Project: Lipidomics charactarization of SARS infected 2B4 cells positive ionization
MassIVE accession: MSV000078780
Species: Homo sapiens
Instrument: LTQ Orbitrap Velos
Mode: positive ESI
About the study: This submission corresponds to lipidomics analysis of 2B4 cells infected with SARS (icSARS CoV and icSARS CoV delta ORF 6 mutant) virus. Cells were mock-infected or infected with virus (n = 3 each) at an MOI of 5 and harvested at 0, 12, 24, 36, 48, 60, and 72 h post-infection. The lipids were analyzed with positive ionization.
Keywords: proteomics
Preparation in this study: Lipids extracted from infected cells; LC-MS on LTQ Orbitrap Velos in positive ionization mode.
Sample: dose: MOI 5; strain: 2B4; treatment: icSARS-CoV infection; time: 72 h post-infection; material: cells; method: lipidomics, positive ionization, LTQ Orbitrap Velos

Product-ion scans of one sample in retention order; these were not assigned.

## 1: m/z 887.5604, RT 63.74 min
ions = [(184.0729,476),(185.0770,75),(186.0785,41),(265.0029,31),(283.0183,1000),(605.5484,164)]

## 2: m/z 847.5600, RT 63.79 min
ions = [(183.9951,979),(184.9893,170),(186.0261,44),(321.9672,151),(473.4981,662),(491.4995,1000),(575.5020,58),(576.5396,32),(662.6352,156),(787.5571,40),(828.7258,126),(829.7317,115),(830.5455,134)]

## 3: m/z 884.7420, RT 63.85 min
ions = [(184.0241,1000),(282.9998,181),(508.5388,39),(603.5659,58),(624.5779,85),(625.5990,136),(743.7576,49),(797.7096,43),(825.7704,45),(866.6852,68),(867.5634,82)]

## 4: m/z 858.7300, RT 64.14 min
ions = [(184.0143,1000),(185.0079,80),(282.9965,172),(561.5446,36),(577.5595,62),(599.5400,81),(673.6445,81),(696.7137,99),(717.7142,370),(771.5505,57),(799.6650,33),(840.8394,56),(841.7693,86)]

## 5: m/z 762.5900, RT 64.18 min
ions = [(184.0046,1000),(185.0103,247),(186.0077,96),(577.5303,490),(621.6016,63)]

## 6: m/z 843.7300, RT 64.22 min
ions = [(184.0041,699),(313.2512,58),(392.2776,59),(393.3127,51),(459.2539,74),(495.4432,210),(496.4318,253),(505.2347,158),(521.4291,254),(522.4733,421),(544.4788,48),(569.5543,77),(570.4852,144),(572.4609,69),(597.4883,126),(598.4836,282),(625.5071,62),(626.5435,195),(808.7662,67),(825.6771,377),(826.7194,1000),(843.7399,67)]

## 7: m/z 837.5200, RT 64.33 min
ions = [(183.9943,42),(339.9855,103),(445.4833,522),(463.4763,1000),(651.5381,48),(652.5925,260),(777.6057,38),(778.6520,147),(819.8804,34),(820.5161,109)]

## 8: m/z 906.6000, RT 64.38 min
ions = [(184.0619,178),(283.2201,31),(561.4745,234),(605.6143,80),(606.7444,32),(607.7023,59),(621.4939,43),(635.6223,45),(646.6212,126),(770.7476,59),(821.6053,48),(847.7047,1000),(888.7700,71),(889.8334,185)]

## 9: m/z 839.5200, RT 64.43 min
ions = [(340.0772,97),(341.0817,59),(342.0453,95),(445.4837,622),(446.4996,265),(447.5197,447),(463.4872,864),(464.4875,527),(465.5012,1000),(537.5129,40),(551.6840,51),(565.6523,58),(566.6216,54),(653.5784,53),(654.5872,420),(658.7572,129),(659.7459,86),(677.8362,50),(779.7282,211),(780.6863,248),(821.3253,72),(822.4064,306)]

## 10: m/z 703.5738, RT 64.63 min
ions = [(184.0080,1000),(339.2450,41),(340.2293,41),(364.2677,131),(365.2510,96),(685.6216,191)]

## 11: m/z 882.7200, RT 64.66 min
ions = [(184.0149,1000),(283.0337,283),(286.9286,180),(508.5354,81),(535.6047,235),(536.5379,385),(537.4572,293),(594.6120,92),(600.5624,111),(601.6194,117),(611.6123,94),(621.6567,98),(622.5598,514),(623.5725,452),(625.5873,124),(780.7443,79),(795.5651,179),(797.7088,114),(822.7620,88),(823.7411,845),(864.8744,107),(865.7565,913)]

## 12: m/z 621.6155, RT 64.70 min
ions = [(113.1320,118),(127.1240,74),(141.0881,296),(155.0751,297),(165.1541,47),(169.1023,329),(183.1636,323),(197.1494,393),(211.1339,384),(221.2280,60),(225.1592,385),(239.1624,581),(253.2892,211),(257.2942,98),(297.2750,458),(309.2993,542),(347.3326,715),(365.3456,1000),(369.2061,46),(565.3811,106),(603.4650,215),(604.5241,93)]

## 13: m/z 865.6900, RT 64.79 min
ions = [(95.0852,41),(109.1009,60),(123.1164,37),(149.1315,37),(177.1634,30),(197.0803,1000),(198.0836,368),(199.0850,80),(682.6409,32),(834.6760,32),(865.6949,684)]

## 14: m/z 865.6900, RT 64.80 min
ions = [(197.0005,1000),(197.9890,415),(199.0059,123),(237.1241,108),(613.6385,139),(655.6476,154),(667.7538,119),(668.7795,137),(669.6371,257),(680.6809,126),(681.7272,155),(715.6525,109),(741.6225,144),(755.6644,131),(769.6846,170),(783.7004,299),(795.6768,114),(806.6661,480),(809.7213,162),(833.6706,754),(834.7809,311),(847.6991,514)]

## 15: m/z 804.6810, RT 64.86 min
ions = [(184.0144,1000),(420.3754,44),(522.5342,98),(533.4576,50),(549.4977,47),(577.5162,40),(605.5731,392),(619.5765,86),(663.6898,54),(745.5316,73),(786.6530,126),(787.6041,47)]

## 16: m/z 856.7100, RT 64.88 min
ions = [(184.0349,1000),(184.9507,34),(509.5740,61),(535.5095,110),(583.5560,40),(592.6443,35),(597.6064,42),(599.4168,36),(625.5856,30),(715.7570,37),(769.5637,80),(770.5178,39),(796.7108,69),(797.5761,64),(821.8434,40),(838.7510,39),(839.7495,230)]

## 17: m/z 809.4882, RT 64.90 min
ions = [(184.0182,521),(339.9787,103),(417.4352,431),(435.4431,1000),(509.4800,157),(510.5585,118),(523.5131,134),(524.4695,140),(535.5041,225),(536.4988,233),(537.5405,535),(538.5248,535),(549.5009,207),(550.5231,239),(552.5472,100),(563.5736,127),(564.5419,108),(625.5515,107),(749.5305,743),(750.5719,489),(791.9169,185),(792.6046,254)]

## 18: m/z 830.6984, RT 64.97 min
ions = [(184.0179,1000),(509.4889,51),(645.6913,43),(668.7711,120),(689.6589,437),(771.4451,75),(812.9361,40),(813.7297,80)]

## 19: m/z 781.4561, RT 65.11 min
ions = [(184.0063,190),(389.3742,415),(407.3903,1000),(481.3983,297),(482.4976,321),(495.5327,239),(496.4418,374),(507.4067,219),(508.4352,335),(509.4788,436),(510.4826,474),(521.5252,239),(522.4846,328),(535.4927,544),(536.4915,894),(550.5733,288),(564.5375,330),(578.5049,191),(721.5434,348),(722.5084,316),(763.8331,224),(764.5751,416)]

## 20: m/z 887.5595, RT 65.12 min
ions = [(184.0729,348),(185.0760,79),(265.0084,40),(283.0182,1000),(605.5483,187)]

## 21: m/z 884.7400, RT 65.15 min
ions = [(184.0145,1000),(282.9827,159),(536.5604,62),(537.6050,113),(550.5853,37),(551.5626,39),(562.5538,76),(563.5582,82),(565.5645,36),(598.6315,48),(603.5997,53),(612.5975,63),(613.6614,41),(620.4781,37),(624.5868,116),(625.5386,127),(626.5711,43),(627.6232,61),(639.5397,55),(825.7375,38),(866.7080,102),(867.7810,513)]

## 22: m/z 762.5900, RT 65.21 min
ions = [(184.0203,1000),(185.0103,257),(186.0541,104),(577.5579,478),(621.5994,56)]

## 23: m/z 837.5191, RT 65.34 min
ions = [(183.9917,55),(339.9147,111),(445.4487,512),(463.4338,1000),(464.1403,36),(563.5070,37),(564.5203,37),(565.6005,39),(651.6193,51),(652.5480,315),(777.6125,53),(778.6009,181),(819.8846,67),(820.5478,91)]

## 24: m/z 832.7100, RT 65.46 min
ions = [(184.0269,695),(184.9436,47),(339.2728,41),(533.4781,562),(535.4575,239),(547.4959,490),(549.5114,63),(559.5074,272),(561.5251,1000),(563.6409,59),(573.5273,102),(575.5353,439),(577.5361,945),(578.1422,38),(587.5300,260),(589.5705,127),(601.5640,45),(691.7073,43),(706.5362,46),(773.5512,50),(797.7486,57),(815.7681,450)]

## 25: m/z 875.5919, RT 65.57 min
ions = [(321.9823,135),(501.5397,731),(519.5499,1000),(546.5556,35),(575.6209,70),(576.5002,198),(578.5268,52),(593.5731,41),(602.5238,61),(603.5850,76),(604.6466,113),(618.5679,52),(619.4725,57),(621.4938,35),(646.5652,52),(647.6360,47),(690.7383,110),(857.8940,46),(858.7281,223)]

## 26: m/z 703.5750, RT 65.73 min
ions = [(183.9801,1000),(339.2481,35),(340.2444,33),(364.2663,131),(365.2326,116),(685.5803,212)]

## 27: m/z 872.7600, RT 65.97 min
ions = [(314.2527,36),(523.4978,61),(524.5071,166),(525.5296,144),(549.5328,101),(550.5263,259),(551.5268,245),(573.5334,279),(575.5462,100),(597.5107,34),(598.5254,137),(599.5399,191),(601.5637,166),(603.5598,191),(625.6038,31),(626.5658,132),(627.5817,202),(837.7421,63),(854.8643,32),(855.7942,1000)]

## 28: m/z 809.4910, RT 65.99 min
ions = [(183.9723,641),(339.9880,106),(417.4628,472),(435.4204,1000),(524.5164,100),(535.4865,137),(536.4500,158),(537.5093,241),(538.5099,275),(549.5393,121),(550.5198,174),(551.5328,88),(552.6205,93),(564.5271,103),(625.5153,181),(626.5142,113),(628.6622,112),(629.6245,101),(749.5242,995),(750.5336,870),(791.7707,125),(792.6163,340)]

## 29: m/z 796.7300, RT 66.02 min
ions = [(184.0182,81),(459.2753,67),(495.4629,203),(496.4785,565),(497.4647,528),(521.4922,113),(522.5025,392),(523.5056,567),(524.5026,231),(525.5100,245),(537.5297,33),(549.5453,202),(550.5240,736),(551.5197,1000),(552.1936,46),(577.5690,47),(578.5671,199),(579.5568,308),(655.6085,40),(737.5311,51),(779.7355,243)]

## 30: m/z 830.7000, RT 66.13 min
ions = [(184.0208,1000),(520.6057,61),(547.5664,102),(548.6145,205),(573.5673,41),(574.5632,34),(575.5141,166),(576.5315,220),(592.6436,30),(601.5899,86),(602.5721,95),(645.6898,51),(668.7094,110),(689.6793,406),(771.5717,89),(811.7603,58),(812.7380,141),(830.7012,61)]

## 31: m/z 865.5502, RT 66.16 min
ions = [(339.9700,104),(473.4950,554),(474.0981,35),(491.5071,1000),(806.6753,35),(848.6340,116)]

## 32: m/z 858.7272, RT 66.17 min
ions = [(184.0074,1000),(282.9243,81),(537.5195,37),(549.4741,42),(559.5026,43),(561.5641,37),(563.5434,44),(573.4484,45),(575.6474,33),(577.5389,126),(585.5551,56),(587.5089,37),(589.5881,42),(599.5114,52),(601.6555,44),(603.5429,85),(823.7372,46),(841.7533,208),(858.7146,65)]

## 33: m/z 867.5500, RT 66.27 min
ions = [(339.9677,126),(340.9755,51),(341.9696,88),(473.5204,500),(474.5300,332),(475.5087,575),(491.5147,776),(492.5297,541),(493.5353,1000),(782.6040,133),(807.8881,38),(808.6832,35),(849.7043,75),(850.6194,215)]

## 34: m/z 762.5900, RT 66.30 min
ions = [(184.0053,1000),(185.0060,255),(186.0199,92),(378.2513,31),(577.5638,415),(621.5931,38)]

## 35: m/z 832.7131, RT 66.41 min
ions = [(184.0100,1000),(185.0084,36),(523.4694,36),(533.4661,31),(535.4988,37),(551.4911,46),(559.5518,59),(561.4792,69),(563.5043,101),(575.5306,56),(577.5263,238),(773.5826,46),(814.7196,37),(815.6968,88)]

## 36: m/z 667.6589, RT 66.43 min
ions = [(283.2332,222),(284.2956,63),(309.2963,101),(310.2967,47),(342.2805,113),(364.2159,51),(383.3653,62),(479.5069,53),(534.2558,51),(542.6912,67),(543.5104,334),(544.6598,149),(552.6008,55),(554.5471,52),(557.4614,83),(610.4582,105),(611.4581,293),(614.9279,67),(631.7224,53),(649.6223,1000),(650.3185,213),(659.1639,219)]

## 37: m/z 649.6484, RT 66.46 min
ions = [(127.1094,141),(141.0448,221),(155.0614,298),(169.1733,288),(183.1392,273),(184.0085,235),(197.1535,356),(211.1317,331),(225.1691,333),(239.1998,566),(253.2370,351),(267.3055,334),(281.3465,130),(295.3224,107),(297.2736,442),(337.3370,578),(375.3864,804),(393.3158,1000),(593.4035,175),(630.6392,131),(631.6182,620),(632.6388,161)]

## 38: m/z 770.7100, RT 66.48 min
ions = [(184.0144,251),(459.2643,42),(495.4434,195),(496.4637,632),(497.4626,660),(523.5056,183),(524.4938,757),(525.5031,1000),(551.4988,36),(552.5211,174),(553.5311,256),(629.5781,172),(711.4545,78),(727.5875,35),(753.5595,41)]

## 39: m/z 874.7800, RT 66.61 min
ions = [(549.5076,54),(550.5014,94),(551.5298,104),(573.5873,75),(574.5309,214),(575.5202,366),(576.5396,164),(577.5304,229),(578.5551,57),(579.5466,51),(599.5652,32),(600.5379,127),(601.5318,247),(602.5449,143),(603.5519,239),(604.5537,44),(605.5475,54),(628.5889,53),(629.6514,82),(689.7746,37),(839.7704,148),(857.7830,1000)]

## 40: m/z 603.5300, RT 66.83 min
ions = [(135.0692,79),(149.0908,56),(151.0846,40),(163.1017,45),(177.0930,33),(247.2078,204),(263.1904,49),(265.2306,1000),(319.2759,47),(321.2314,210),(339.2466,98),(341.2910,132),(529.5162,168),(547.5876,47),(585.5320,60)]

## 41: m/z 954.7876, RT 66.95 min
ions = [(351.3051,75),(604.2496,38),(607.7527,43),(609.5587,951),(611.6263,32),(625.5590,307),(626.5648,439),(627.5789,50),(650.6034,51),(671.6087,479),(672.5661,1000),(673.6223,131),(695.5952,39),(697.5632,716),(936.9379,52),(937.8014,512)]

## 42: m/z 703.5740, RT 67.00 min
ions = [(184.0141,1000),(340.2942,45),(364.2276,130),(365.2435,113),(685.6064,214)]

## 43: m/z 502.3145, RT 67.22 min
ions = [(264.2671,108),(361.3270,131),(415.1844,149),(484.2068,112),(485.3757,1000)]

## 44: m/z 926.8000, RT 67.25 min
ions = [(314.2366,31),(577.5661,70),(578.5665,194),(579.5676,163),(603.5789,51),(604.5950,146),(605.5967,135),(625.5658,53),(626.5641,174),(627.5713,225),(652.6018,133),(653.5807,173),(891.9172,48),(909.8303,1000)]

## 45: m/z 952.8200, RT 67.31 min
ions = [(603.5566,83),(604.5463,230),(605.5509,217),(651.5514,84),(652.5533,310),(653.5482,365),(917.7744,50),(934.9963,31),(935.8187,1000),(936.4787,33)]

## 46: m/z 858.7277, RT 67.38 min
ions = [(184.0342,1000),(283.0039,75),(501.4974,37),(575.5296,491),(576.5306,351),(577.4526,39),(594.5072,37),(599.5424,33),(601.5762,31),(603.5714,316),(604.5669,249),(839.7983,110),(840.8301,96),(841.8319,45),(858.7272,68)]

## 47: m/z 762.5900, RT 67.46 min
ions = [(184.0157,1000),(185.0054,239),(186.0131,90),(378.2393,33),(577.5543,372),(621.5796,36)]

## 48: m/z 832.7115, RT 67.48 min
ions = [(183.9892,1000),(185.0568,33),(501.4805,59),(502.5622,41),(529.5205,49),(530.5808,48),(547.5323,40),(549.4785,378),(550.5033,631),(561.4891,32),(575.4994,486),(576.5148,436),(577.5248,148),(578.5234,244),(603.5518,531),(604.5350,524),(691.6973,38),(706.5988,41),(773.5543,42),(813.7568,147),(814.7612,187),(815.6370,43)]

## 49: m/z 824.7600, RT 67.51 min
ions = [(523.5045,324),(524.5165,918),(525.5105,821),(549.5240,261),(550.5271,877),(551.5167,987),(552.5324,60),(553.5342,61),(577.5803,233),(578.5587,826),(579.5306,1000),(580.1547,47),(806.7560,40),(807.7781,244)]

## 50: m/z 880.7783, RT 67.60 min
ions = [(183.9702,16),(311.2036,29),(535.5355,511),(575.5372,33),(576.5373,45),(597.5275,527),(598.5344,421),(599.5436,75),(600.5349,35),(603.5843,19),(604.6255,22),(607.5812,17),(609.6108,61),(621.5608,34),(623.5479,127),(624.5256,45),(625.5579,223),(626.5636,212),(627.5670,20),(821.6886,80),(863.8112,241),(880.7908,1000)]

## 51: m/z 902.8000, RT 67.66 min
ions = [(578.5146,41),(579.6517,37),(601.5344,200),(602.5560,683),(603.5410,884),(604.5483,268),(605.5594,311),(631.6368,31),(647.4966,42),(867.7869,113),(885.8112,1000)]

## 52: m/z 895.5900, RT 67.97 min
ions = [(264.2188,47),(340.0181,96),(341.0375,49),(341.9973,71),(501.5608,524),(502.5778,351),(503.5778,688),(519.5538,699),(520.5745,484),(521.5645,1000),(550.5709,41),(611.5178,56),(612.6137,238),(613.6140,125),(626.6409,47),(635.5912,36),(639.5674,48),(878.4349,310)]

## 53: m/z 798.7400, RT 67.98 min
ions = [(496.4631,30),(523.5262,270),(524.5004,921),(525.4945,1000),(551.5331,144),(552.5362,523),(553.5188,690)]

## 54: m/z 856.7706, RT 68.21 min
ions = [(509.5102,680),(535.5267,66),(597.5146,117),(599.5831,70),(611.5775,292),(839.7917,1000)]

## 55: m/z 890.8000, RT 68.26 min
ions = [(576.5684,69),(577.5480,76),(589.5795,259),(590.5817,858),(591.5710,1000),(603.5896,131),(604.5917,448),(605.5856,521),(617.6664,41),(618.5824,58),(619.6767,86),(873.8531,455)]

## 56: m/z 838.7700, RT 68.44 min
ions = [(524.5309,75),(525.5186,62),(537.5354,202),(538.5363,505),(539.5407,449),(550.5446,127),(551.5490,243),(552.5497,345),(553.5382,321),(563.5522,300),(564.5491,957),(565.5405,1000),(566.5195,62),(567.5384,53),(577.5540,107),(578.5618,378),(579.5666,432),(592.5782,150),(593.5889,175),(653.5865,109),(820.8002,43),(821.8079,202)]

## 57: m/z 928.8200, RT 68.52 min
ions = [(577.5375,56),(578.5521,169),(579.5496,169),(582.5912,31),(601.5607,42),(605.6265,38),(606.5822,35),(607.6287,43),(626.5597,39),(627.5475,54),(628.5773,108),(629.5754,150),(645.5367,54),(654.5922,108),(655.5836,152),(673.5521,53),(893.9233,52),(911.8461,1000),(928.8257,32)]

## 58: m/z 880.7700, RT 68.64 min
ions = [(240.1985,67),(579.5618,85),(580.5547,73),(581.5447,45),(595.5003,91),(599.5204,173),(606.5883,39),(607.5859,48),(623.5266,1000),(625.5589,92),(821.7590,42),(863.7813,94)]

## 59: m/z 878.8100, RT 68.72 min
ions = [(577.6000,300),(578.5903,965),(579.5467,1000),(580.2249,55),(603.5935,100),(604.5963,385),(605.5781,490),(861.8403,285)]

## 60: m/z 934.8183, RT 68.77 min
ions = [(283.0605,121),(311.2052,126),(587.6007,91),(589.6163,905),(603.5399,71),(604.6537,143),(623.6199,99),(625.6981,91),(626.5518,241),(630.5803,70),(635.6229,183),(648.6143,78),(649.6163,294),(650.6746,197),(651.6462,734),(652.6769,500),(653.7205,71),(673.6204,77),(674.5717,378),(675.7267,232),(875.8764,85),(917.8769,1000)]

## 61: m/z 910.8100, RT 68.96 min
ions = [(283.0578,217),(287.2673,42),(313.3262,105),(314.2985,56),(369.3015,50),(564.5280,114),(565.5951,110),(579.6201,137),(580.6478,327),(605.5189,47),(606.6895,62),(625.5698,248),(626.5618,432),(627.5667,354),(628.6399,417),(649.5574,149),(650.5496,1000),(651.5413,81),(653.5594,165),(654.6446,239),(892.7808,300),(893.9240,169)]

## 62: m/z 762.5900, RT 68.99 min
ions = [(184.0066,1000),(184.9805,288),(186.0127,123),(378.3250,41),(577.5529,280),(621.6027,32)]

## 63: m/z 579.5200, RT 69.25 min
ions = [(135.0642,107),(137.0781,137),(151.0724,108),(165.1458,90),(239.1890,742),(240.1969,516),(241.2230,206),(247.1845,153),(248.2309,256),(249.1736,136),(265.2042,643),(266.2140,1000),(267.2069,685),(313.2157,124),(314.3482,179),(315.3084,123),(321.2472,100),(322.2922,249),(323.2565,149),(505.5943,206),(561.4633,93),(571.0171,104)]
